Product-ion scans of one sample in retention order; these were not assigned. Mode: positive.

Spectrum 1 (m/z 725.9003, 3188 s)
ProductMz	Rel. Int.
221.208	219
251.866	171
265.187	146
273.893	166
295.757	159
309.218	136
355.741	163
378.100	196
399.741	149
591.084	654
592.091	147
673.189	145
695.758	196
707.625	136
708.773	133
715.993	537
716.902	1000
717.787	284

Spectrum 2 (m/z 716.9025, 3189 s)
ProductMz	Rel. Int.
177.187	169
221.088	345
265.172	217
273.758	281
333.858	164
339.341	188
356.051	184
493.750	146
515.793	165
568.962	250
582.388	299
585.151	152
590.949	1000
649.623	161
661.549	165
694.324	151
695.728	267
696.489	156

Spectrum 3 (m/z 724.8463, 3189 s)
ProductMz	Rel. Int.
177.147	167
221.171	220
229.822	215
251.776	244
265.205	188
273.744	224
295.793	143
309.257	172
353.289	141
355.934	198
377.936	230
385.418	129
399.816	132
591.098	1000
673.371	266
695.219	240
716.168	365
717.010	214

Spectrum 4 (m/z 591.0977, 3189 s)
ProductMz	Rel. Int.
177.114	309
229.829	152
265.269	104
273.843	143
283.186	181
388.401	135
395.197	122
415.342	130
462.814	205
480.965	109
503.503	164
515.872	139
525.054	103
547.326	374
560.719	209
568.934	403
569.771	131
582.464	1000

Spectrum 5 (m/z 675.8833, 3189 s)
ProductMz	Rel. Int.
177.156	56
221.205	83
251.799	88
273.759	86
327.919	130
329.240	59
349.720	87
371.899	114
393.724	63
568.919	218
569.538	218
623.233	122
645.276	116
656.821	70
657.665	68
658.687	101
667.171	1000
668.174	103

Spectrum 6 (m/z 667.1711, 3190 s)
ProductMz	Rel. Int.
199.205	259
229.733	364
251.743	455
273.875	315
285.356	165
305.890	146
327.700	368
349.732	210
397.402	198
505.250	140
525.974	159
560.515	188
569.014	1000
569.704	472
623.182	284
635.552	163
645.019	312
652.372	160

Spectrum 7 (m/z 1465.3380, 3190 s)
ProductMz	Rel. Int.
1090.771	303
1160.940	491
1217.367	400
1269.067	398
1310.461	329
1374.805	345
1402.705	420
1406.225	526
1407.321	518
1409.013	834
1409.681	384
1430.272	548
1432.829	337
1436.349	563
1439.001	325
1442.062	883
1443.398	814
1462.134	1000

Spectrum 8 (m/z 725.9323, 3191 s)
ProductMz	Rel. Int.
177.079	121
221.121	162
251.834	136
273.860	175
295.743	108
309.207	110
341.289	94
353.182	93
377.900	113
400.018	97
591.118	627
592.071	180
672.822	122
695.295	104
708.370	141
716.232	1000
717.056	656
717.690	215

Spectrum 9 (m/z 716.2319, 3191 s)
ProductMz	Rel. Int.
221.184	137
229.804	177
251.800	202
273.761	239
295.704	271
309.356	99
326.347	108
353.407	98
354.978	110
355.813	107
361.721	100
383.457	144
591.052	1000
619.223	132
672.033	182
693.467	125
694.199	441
708.327	104

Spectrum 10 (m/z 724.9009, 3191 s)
ProductMz	Rel. Int.
177.124	291
221.108	408
229.784	222
251.847	432
265.224	272
295.790	368
309.240	207
378.044	274
385.281	210
399.853	287
590.912	1000
591.623	583
673.071	198
694.304	205
695.277	317
708.492	322
716.241	786
717.133	374

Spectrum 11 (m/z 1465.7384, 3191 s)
ProductMz	Rel. Int.
1214.885	80
1311.929	65
1314.194	128
1315.920	107
1330.031	83
1392.048	149
1395.617	99
1404.435	142
1405.579	406
1408.401	155
1409.475	237
1410.384	99
1411.383	185
1412.136	90
1441.190	160
1442.005	385
1443.037	270
1462.682	1000

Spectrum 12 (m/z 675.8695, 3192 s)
ProductMz	Rel. Int.
221.137	110
265.238	97
273.774	97
285.301	91
295.805	107
317.731	101
328.042	160
329.314	114
349.923	246
371.721	127
393.679	120
568.959	455
569.831	318
623.167	132
645.273	135
658.649	104
666.977	1000
667.693	491

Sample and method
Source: Halococcoides cellulosivorans
Acquired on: LTQ XL
Sample: material: archaeal biomass lipid extract; setting: hypersaline lake isolate
Data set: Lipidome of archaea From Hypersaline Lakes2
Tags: amylolytic natronoarchaea, sulfur-respiring haloarchaea, hypersaline lakes, lipids, archaea
